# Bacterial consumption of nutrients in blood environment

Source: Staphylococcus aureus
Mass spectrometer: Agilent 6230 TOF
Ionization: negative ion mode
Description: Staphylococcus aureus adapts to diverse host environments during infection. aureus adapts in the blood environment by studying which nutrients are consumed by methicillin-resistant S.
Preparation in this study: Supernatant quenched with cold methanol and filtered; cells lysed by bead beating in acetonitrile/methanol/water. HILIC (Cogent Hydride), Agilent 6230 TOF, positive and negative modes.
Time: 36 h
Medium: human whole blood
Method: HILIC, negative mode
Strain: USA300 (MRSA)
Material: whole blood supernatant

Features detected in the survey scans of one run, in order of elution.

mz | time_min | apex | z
266.887 | 0.73 | 2.8e4 | -
310.836 | 0.73 | 2.6e4 | -
471.241 | 0.73 | 2.4e4 | 1
555.153 | 0.73 | 2.4e4 | 1
79.957 | 0.73 | 2.2e4 | -
373.939 | 0.73 | 2.1e4 | -
479.283 | 0.73 | 2.1e4 | 1
57.975 | 0.73 | 2.1e4 | -
434.090 | 0.73 | 2.1e4 | -
261.007 | 0.73 | 2.0e4 | -
491.279 | 0.73 | 2.0e4 | 1
450.099 | 0.73 | 1.8e4 | -
214.004 | 0.73 | 1.7e4 | -
606.999 | 0.73 | 1.6e4 | -
469.225 | 0.73 | 1.6e4 | -
239.982 | 0.73 | 1.6e4 | -
807.080 | 0.73 | 1.4e4 | -
312.836 | 0.73 | 1.3e4 | -
308.839 | 0.73 | 1.2e4 | -
476.138 | 0.73 | 1.2e4 | -
812.042 | 0.73 | 1.2e4 | -
226.016 | 0.73 | 1.2e4 | -
232.008 | 0.73 | 1.1e4 | -
535.303 | 0.73 | 1.1e4 | -
275.018 | 0.73 | 1.1e4 | -
484.084 | 0.73 | 1.1e4 | -
268.888 | 0.73 | 1.0e4 | -
464.104 | 0.73 | 9.3e3 | -
548.186 | 0.73 | 9.3e3 | -
532.171 | 0.73 | 9.2e3 | -
622.974 | 0.73 | 8.9e3 | -
420.074 | 0.73 | 8.9e3 | -
454.961 | 0.73 | 8.8e3 | -
277.008 | 0.73 | 8.7e3 | -
816.996 | 0.73 | 8.5e3 | -
631.995 | 0.73 | 8.4e3 | -
415.201 | 0.73 | 7.8e3 | -
465.000 | 0.73 | 7.5e3 | -
377.199 | 0.73 | 7.4e3 | -
549.188 | 0.73 | 7.3e3 | -
266.963 | 0.75 | 3.7e4 | -
472.998 | 0.75 | 3.0e4 | 1
371.185 | 0.75 | 2.5e4 | 1
440.009 | 0.75 | 2.3e4 | -
511.260 | 0.75 | 2.0e4 | -
433.056 | 0.75 | 1.7e4 | -
224.939 | 0.75 | 1.2e4 | -
413.199 | 0.75 | 1.1e4 | -
453.229 | 0.75 | 1.0e4 | -
557.173 | 0.75 | 9.6e3 | -
437.010 | 0.75 | 8.3e3 | -
314.724 | 0.75 | 8.0e3 | -
481.292 | 0.75 | 7.4e3 | -
514.907 | 0.75 | 7.3e3 | -
546.310 | 0.75 | 6.4e3 | -
529.167 | 0.77 | 3.7e4 | 1
246.004 | 0.77 | 1.8e4 | -
276.000 | 0.77 | 1.4e4 | -
700.282 | 0.77 | 1.2e4 | 1
437.984 | 0.77 | 1.1e4 | -
633.323 | 0.77 | 1.0e4 | -
218.788 | 0.77 | 9.5e3 | -
444.072 | 0.77 | 9.2e3 | -
418.034 | 0.77 | 9.2e3 | -
260.939 | 0.77 | 8.1e3 | -
270.747 | 0.77 | 8.1e3 | -
532.294 | 0.77 | 6.3e3 | -
547.180 | 0.78 | 2.0e4 | -
373.605 | 0.78 | 1.7e4 | -
377.601 | 0.78 | 1.4e4 | -
280.946 | 0.78 | 1.2e4 | -
436.010 | 0.78 | 8.9e3 | -
925.292 | 0.78 | 8.8e3 | 1
722.263 | 0.78 | 8.5e3 | -
226.760 | 0.78 | 8.3e3 | -
302.922 | 0.78 | 7.3e3 | -
716.279 | 0.78 | 7.2e3 | -
738.255 | 0.78 | 7.1e3 | -
333.651 | 0.80 | 2.8e4 | -
341.033 | 0.80 | 2.7e4 | -
375.603 | 0.80 | 2.4e4 | -
292.689 | 0.80 | 2.0e4 | -
298.684 | 0.80 | 1.8e4 | -
345.717 | 0.80 | 1.8e4 | -
305.067 | 0.80 | 1.7e4 | -
347.715 | 0.80 | 1.4e4 | -
529.260 | 0.80 | 1.3e4 | 1
343.719 | 0.80 | 8.8e3 | -
342.022 | 0.82 | 2.7e4 | 1
340.021 | 0.82 | 2.5e4 | -
381.976 | 0.82 | 1.5e4 | -
423.075 | 0.82 | 1.3e4 | -
421.074 | 0.82 | 1.2e4 | -
414.075 | 0.82 | 8.7e3 | -
297.734 | 0.82 | 7.2e3 | -
141.915 | 0.83 | 2.9e4 | -
382.067 | 0.83 | 2.8e4 | -
384.066 | 0.83 | 2.7e4 | -
254.733 | 0.83 | 1.9e4 | -
327.658 | 0.83 | 1.8e4 | -
272.038 | 0.83 | 1.2e4 | -
534.253 | 0.83 | 1.1e4 | -
312.847 | 0.83 | 9.6e3 | -
412.079 | 0.83 | 8.5e3 | -
385.063 | 0.83 | 8.2e3 | -
295.734 | 0.83 | 7.4e3 | -
462.087 | 0.83 | 7.4e3 | -
657.334 | 0.83 | 6.5e3 | -
289.701 | 0.85 | 3.7e4 | -
143.911 | 0.85 | 2.4e4 | -
220.768 | 0.85 | 2.1e4 | -
303.764 | 0.85 | 2.0e4 | -
201.997 | 0.85 | 1.5e4 | -
267.849 | 0.85 | 1.3e4 | -
222.888 | 0.85 | 9.8e3 | -
249.785 | 0.85 | 8.1e3 | -
283.922 | 0.87 | 2.2e4 | -
243.908 | 0.87 | 1.9e4 | -
257.870 | 0.87 | 1.4e4 | -
265.852 | 0.87 | 1.4e4 | -
285.920 | 0.87 | 1.2e4 | -
550.245 | 0.87 | 9.9e3 | -
308.927 | 0.87 | 7.1e3 | -
781.402 | 0.88 | 3.1e4 | 1
182.822 | 0.88 | 3.0e4 | -
301.767 | 0.88 | 3.0e4 | -
233.931 | 0.88 | 2.8e4 | -
779.403 | 0.88 | 2.7e4 | 1
174.903 | 0.88 | 2.2e4 | -
326.919 | 0.88 | 1.9e4 | 1
299.770 | 0.88 | 1.9e4 | -
200.959 | 0.88 | 1.9e4 | -
198.960 | 0.88 | 1.8e4 | -
255.875 | 0.88 | 1.8e4 | -
231.932 | 0.88 | 1.8e4 | -
110.961 | 0.88 | 1.7e4 | -
170.942 | 0.88 | 1.6e4 | -
184.822 | 0.88 | 1.5e4 | -
235.930 | 0.88 | 1.4e4 | -
1021.612 | 0.88 | 1.3e4 | -
281.923 | 0.88 | 1.2e4 | -
235.983 | 0.88 | 1.1e4 | -
251.783 | 0.88 | 1.1e4 | -
616.445 | 0.88 | 9.5e3 | -
417.070 | 0.88 | 8.8e3 | -
645.471 | 0.88 | 7.8e3 | -
259.936 | 0.90 | 3.3e4 | -
180.894 | 0.90 | 3.1e4 | -
116.956 | 0.90 | 1.8e4 | -
94.924 | 0.90 | 1.7e4 | -
735.452 | 0.90 | 1.5e4 | 1
210.783 | 0.90 | 1.5e4 | -
182.023 | 0.90 | 1.2e4 | -
208.940 | 0.90 | 1.1e4 | -
618.447 | 0.90 | 9.5e3 | -
138.874 | 0.90 | 9.4e3 | -
221.899 | 0.90 | 8.0e3 | -
108.900 | 0.90 | 6.4e3 | -
174.838 | 0.92 | 1.7e4 | -
248.039 | 0.92 | 1.5e4 | -
244.045 | 0.93 | 3.1e4 | -
202.093 | 0.93 | 3.1e4 | -
172.841 | 0.93 | 2.0e4 | -
645.378 | 0.95 | 3.4e4 | -
612.443 | 0.95 | 2.2e4 | -
96.968 | 0.95 | 1.7e4 | -
238.986 | 0.95 | 1.4e4 | -
587.430 | 0.97 | 3.7e4 | -
561.408 | 0.97 | 3.7e4 | -
603.428 | 0.97 | 3.7e4 | -
429.259 | 0.97 | 3.4e4 | -
587.306 | 0.97 | 3.1e4 | -
567.306 | 0.97 | 2.8e4 | -
500.328 | 0.97 | 2.5e4 | -
303.884 | 0.97 | 1.8e4 | -
122.974 | 0.98 | 3.2e4 | -
635.383 | 0.98 | 3.1e4 | -
213.008 | 0.98 | 3.1e4 | -
182.995 | 0.98 | 2.7e4 | -
255.988 | 0.98 | 2.3e4 | -
171.008 | 0.98 | 1.7e4 | -
444.088 | 1.00 | 1.6e4 | -
332.197 | 1.02 | 3.1e4 | -
442.082 | 1.02 | 2.2e4 | -
134.887 | 1.03 | 3.6e4 | -
112.937 | 1.03 | 2.7e4 | -
282.972 | 1.03 | 2.7e4 | -
288.107 | 1.03 | 2.5e4 | -
180.813 | 1.03 | 2.1e4 | -
266.739 | 1.05 | 3.3e4 | -
268.738 | 1.05 | 3.2e4 | -
176.819 | 1.05 | 2.7e4 | -
234.034 | 1.05 | 2.6e4 | -
214.027 | 1.05 | 2.3e4 | -
143.032 | 1.05 | 2.1e4 | -
556.297 | 1.07 | 2.1e4 | -
115.035 | 1.07 | 2.1e4 | -
355.072 | 1.07 | 1.8e4 | -
105.960 | 1.07 | 1.4e4 | -
124.982 | 1.08 | 3.5e4 | -
